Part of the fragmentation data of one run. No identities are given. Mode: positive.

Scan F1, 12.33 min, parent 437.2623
strong (>30%): 165.1005 237.2760 239.2575 312.0850 321.0238 420.3836 434.4342 434.4952 435.4422 435.4981

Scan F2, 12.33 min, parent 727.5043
strong (>30%): 685.7736 686.7771
medium (5-30%): 687.7786
weak (<5%): 688.7815

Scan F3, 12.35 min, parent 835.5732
strong (>30%): 173.1648
medium (5-30%): 159.0432 174.1706 227.0627 295.0846 567.1661 686.7786 703.2167 768.9849
weak (<5%): 98.1099 121.1457 158.1981 171.1500 174.2157 175.2080 176.2298 177.2296 203.1659 228.0664 282.1928 360.4389 407.4110 431.1312 433.3977 465.4455 555.6698 558.5635 583.5358 635.1818 639.8256 685.7700 771.2472 771.8605 771.9650 772.8679 832.9058

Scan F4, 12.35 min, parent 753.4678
strong (>30%): 685.7739 686.7733
medium (5-30%): 94.1121 150.1429 179.1983 209.1466 225.2554 227.0644 228.0629 237.2698 246.3027 250.2729 270.2134 289.3318 295.0231 305.3153 419.3966 431.1273 453.1702 467.3624 566.7494 580.8989 620.8635 683.7801 683.8325 687.7794 703.8355 726.7709 749.9346 750.8928 751.0346 751.6719 751.9075

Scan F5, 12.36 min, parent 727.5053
strong (>30%): 685.7734 686.7764
medium (5-30%): 687.7794

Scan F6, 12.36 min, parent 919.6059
strong (>30%): 257.2256
medium (5-30%): 227.0623 256.2939 257.1917 257.2587 257.2922 258.2309 259.2088 259.2360 259.2828 260.2141 261.2580 262.2665 462.4490 536.5199 642.5924 652.2048 686.7782 745.3720 788.2348 854.9524 916.0620 916.1345 918.0193
weak (<5%): 217.2422 253.2000 255.3100 259.0446 301.3230 450.4543 584.1590 637.5924 643.6018 685.8416 770.6368 789.8938

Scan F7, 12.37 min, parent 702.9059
strong (>30%): 227.0643 431.1244 495.5062 551.6002 607.6885 663.7752
medium (5-30%): 159.0420 266.1095 295.0822 335.3467 340.3562 363.1020 365.1156 365.2744 383.3240 388.3285 432.1358 439.3165 439.4193 485.5230 499.1452 500.1514 507.3968 550.8419 567.1607 577.7166 611.9036 633.7520 635.1907 664.7773 685.7731 699.2579 699.7370 699.9340 700.8564 700.9210

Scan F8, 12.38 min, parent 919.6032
strong (>30%): 257.2260
medium (5-30%): 187.9446 223.1360 227.0624 244.0645 257.1935 257.2644 258.2303 259.2088 259.2442 260.2047 260.2336 260.2625 260.3106 261.2577 263.2247 266.0966 363.1077 477.5050 501.4831 532.5046 577.6114 605.5621 605.6428 685.7701 686.7737 720.1939 771.2424 780.9959 788.2368 812.8494 916.0933 917.0775 917.2285 918.0288 918.0676

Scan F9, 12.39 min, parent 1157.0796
strong (>30%): 494.8057 495.8111
medium (5-30%): 159.0462 227.0572 431.1281 496.8150 499.1527 887.9259
weak (<5%): 175.0237 191.2082 286.2990 303.3216 331.3295 363.1109 369.1884 438.0868 444.0052 494.9442 495.5686 498.8215 500.7658 549.2083 583.8126 652.7914 703.2106 726.7260 755.3738 769.6846 819.9064 841.8548 889.9609 1021.0311 1025.1943 1026.8328 1077.3168 1127.6552

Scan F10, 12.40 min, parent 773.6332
strong (>30%): 108.1076 227.0071 771.6717
medium (5-30%): 109.1084 130.0202 159.0033 165.0492 205.1652 301.2507 301.9350 313.3614 329.2950 340.3017 343.3001 363.0137 365.1899 367.1807 370.3372 399.4243 421.4504 431.0227 432.0190 450.4899 499.0243 567.0312 569.4871 613.6543 635.0372 710.6877 769.7783 770.6885 770.7932 770.8521 771.7574 771.8495 773.6216

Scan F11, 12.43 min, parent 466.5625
strong (>30%): 127.1551 172.1076 203.0804 215.2632 226.9487 226.9847 240.2736 242.2516 242.2856 249.2445 265.9608 283.1732 291.0775 293.1486 301.2228 304.2659 326.3408 330.0788 367.1835 373.2130 381.1579 395.1440 401.9363 427.2874 431.6996 463.2704 463.3025 463.4964 463.6948 463.7837 463.9604 464.2896 464.3165 464.7922

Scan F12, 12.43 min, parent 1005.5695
strong (>30%): 494.5669 801.5498 802.5479 959.5059
medium (5-30%): 145.1044 158.9672 219.1014 226.9520 249.1472 281.0827 337.1107 341.2148 406.3122 415.1918 432.9945 477.2763 495.5770 497.2998 498.3174 537.2943 545.3151 570.3088 585.2974 671.5200 803.5470 804.5557 805.5428 823.5406 865.5073 879.5908 917.6608 960.4959 961.5129 974.8020 1002.7108 1003.7272

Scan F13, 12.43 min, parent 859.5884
strong (>30%): 184.0706 189.0219 193.0839 196.1483 201.0383 203.1853 217.1153 227.9488 278.2876 297.0931 309.1967 341.2074 367.2674 386.2597 399.3238 415.1918 454.3590 461.3498 469.3288 471.6940 494.5585 496.5542 522.6077 544.4787 583.2874 651.8480 719.8544 737.4548 768.5752 799.5790 799.8660 802.5659 855.5821 855.6549 857.6201 857.6906

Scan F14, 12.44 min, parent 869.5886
strong (>30%): 801.5499 802.5521
medium (5-30%): 497.3099 545.3126 803.5544
weak (<5%): 498.3104 546.3188 804.5578 823.5289 824.5350

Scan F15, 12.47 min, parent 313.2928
strong (>30%): 239.2358 311.1259 311.2501
medium (5-30%): 95.0838 107.9684 123.1176 124.1397 150.1275 151.1488 161.1091 175.9528 229.0455 232.9283 240.2487 243.9419 247.9204 257.2488 272.8277 277.2063 288.1010 297.1614 311.1848 311.2124

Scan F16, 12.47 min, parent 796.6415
strong (>30%): 497.3087 545.3082
medium (5-30%): 313.2742 314.2762 498.3132
weak (<5%): 203.0547 239.2400 243.0840 287.2349 361.2721 475.3247 546.3127 617.5121

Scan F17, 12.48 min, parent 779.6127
strong (>30%): 313.2745 314.2770 617.5106
medium (5-30%): 128.0676 133.1082 149.1005 167.0370 171.1170 173.0956 185.1286 203.1454 203.1851 213.1662 221.1440 223.0061 257.2582 269.2249 272.2595 282.2479 285.2173 287.2402 295.1719 317.2249 361.2712 371.2605 413.2693 433.2757 434.3159 475.3218 476.3349 529.3837 547.4257 599.5039 618.5228 725.5279 761.5521

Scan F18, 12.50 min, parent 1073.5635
strong (>30%): 801.5515 802.5443
medium (5-30%): 129.0556 140.0745 260.0837 283.0506 297.0960 299.0695 316.2332 332.1964 349.2030 428.2126 430.9088 460.2087 475.2347 475.3301 497.2365 497.3158 519.2916 537.2950 538.3118 545.2996 582.3498 585.2814 634.8898 692.5338 803.5593 823.5277 824.5624 874.6159 891.4940 943.5762 1027.4899 1028.5060 1045.7997 1069.2094

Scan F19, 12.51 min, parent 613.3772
strong (>30%): 313.2744
medium (5-30%): 108.0832 109.1028 117.0692 121.1079 157.1010 159.1175 163.1510 171.1232 185.1354 198.1483 203.1798 203.2133 239.2358 253.8831 257.2453 258.1044 269.2280 270.2439 287.2325 288.2349 309.1927 313.3121 314.2778 346.1681 349.1323 361.2745 449.1524 499.1906 511.2072 542.1542 547.3183 600.5192 611.3531 611.4194 611.6533

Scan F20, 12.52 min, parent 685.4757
strong (>30%): 683.4738 685.4777
medium (5-30%): 170.0980 191.1509 223.1502 226.9643 287.7029 301.0540 320.2812 354.2656 364.9626 369.2707 375.2673 375.4061 387.2553 416.9939 434.3086 439.3781 452.5467 479.1318 509.5657 538.6160 587.4811 593.4960 600.4140 680.8073 681.4457 681.9172 681.9655 682.4794 682.6168 682.9064 683.3116 683.3893 683.6021 683.6573

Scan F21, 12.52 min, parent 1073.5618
strong (>30%): 801.5970 802.5959
medium (5-30%): 467.2680 497.3426 537.3423 538.3422 545.3408 585.3365 586.3339 641.2511 669.5928 739.5637 801.7761 802.9097 803.6003 823.5731 824.5788 891.5692 1027.5536 1028.5680 1029.5723 1071.8715
weak (<5%): 153.0961 239.2525 257.0789 281.0692 314.3020 321.0651 365.2136 419.2968 495.3692 534.5323 567.3209 639.5341 825.6054 850.7888

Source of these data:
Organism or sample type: Cyanobacteria
MS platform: maXis
Preparation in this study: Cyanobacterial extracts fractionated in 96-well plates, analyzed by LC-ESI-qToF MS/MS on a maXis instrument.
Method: LC-ESI-qToF MS/MS, maXis
Study: Cyanobacteria
Repository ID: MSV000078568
